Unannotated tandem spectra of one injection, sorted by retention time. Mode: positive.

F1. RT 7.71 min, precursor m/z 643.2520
pic 643.2537 / 999
pic 599.3210 / 140
pic 567.3006 / 109
pic 600.3203 / 85
pic 568.3051 / 45
pic 511.2730 / 37

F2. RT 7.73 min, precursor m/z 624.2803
pic 621.2693 / 999
pic 622.2740 / 908
pic 561.2490 / 603
pic 622.0272 / 514
pic 562.2507 / 507
pic 593.2750 / 212
pic 533.2543 / 190
pic 594.2789 / 177
pic 534.2568 / 126
pic 540.0020 / 119
pic 563.2538 / 76
pic 475.2087 / 73
pic 447.2169 / 56
pic 474.2039 / 50
pic 558.0131 / 49
pic 595.2830 / 43
pic 487.2091 / 41
pic 624.2783 / 37

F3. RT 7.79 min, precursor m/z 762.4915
pic 184.0731 / 999
pic 277.1795 / 369
pic 589.4501 / 150
pic 137.0600 / 116
pic 231.1736 / 107
pic 278.1799 / 100
pic 621.4708 / 89
pic 249.1802 / 85
pic 590.4469 / 75
pic 125.0014 / 57
pic 185.0771 / 52
pic 320.2205 / 51
pic 622.4747 / 47
pic 203.1779 / 40
pic 351.2151 / 39
pic 189.1296 / 29
pic 163.1091 / 27

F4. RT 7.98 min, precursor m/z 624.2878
pic 622.0287 / 999
pic 624.2908 / 200
pic 540.0060 / 178
pic 545.2568 / 160
pic 605.2731 / 84
pic 563.2647 / 72
pic 477.9927 / 70
pic 393.9709 / 68
pic 455.9895 / 64
pic 413.9798 / 62
pic 558.0193 / 54
pic 573.2477 / 53
pic 546.2523 / 52
pic 415.9729 / 49
pic 535.2646 / 46
pic 503.2412 / 45
pic 290.9279 / 44
pic 475.9946 / 43

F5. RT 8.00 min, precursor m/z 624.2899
pic 622.0286 / 999
pic 545.2534 / 468
pic 605.2747 / 310
pic 624.2895 / 211
pic 546.2570 / 162
pic 573.2471 / 160
pic 606.2776 / 141
pic 540.0054 / 119
pic 574.2513 / 108
pic 477.9882 / 69
pic 535.2680 / 65
pic 564.2710 / 61
pic 475.9931 / 55
pic 591.2638 / 55
pic 455.9874 / 52
pic 607.2759 / 47
pic 393.9703 / 47
pic 558.0121 / 46

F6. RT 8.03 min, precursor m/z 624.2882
pic 622.0276 / 999
pic 545.2540 / 557
pic 605.2734 / 353
pic 546.2567 / 231
pic 624.2897 / 217
pic 606.2795 / 205
pic 573.2475 / 166
pic 540.0067 / 159
pic 574.2538 / 111
pic 455.9838 / 80
pic 535.2699 / 70
pic 558.0171 / 64
pic 564.2679 / 54
pic 351.9554 / 51
pic 477.9844 / 51
pic 513.2298 / 47
pic 460.2294 / 45
pic 331.9492 / 45

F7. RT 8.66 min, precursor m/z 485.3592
pic 485.3579 / 999
pic 375.2066 / 96

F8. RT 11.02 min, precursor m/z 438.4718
pic 438.4722 / 999
pic 368.3958 / 146
pic 369.3955 / 66

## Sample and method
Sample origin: Capsicum annuum
Acquired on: maXis
Sample: material: leaf; method: maXis QTOF, C18, positive mode
Project: 3D Nightshade MaXis
Tags: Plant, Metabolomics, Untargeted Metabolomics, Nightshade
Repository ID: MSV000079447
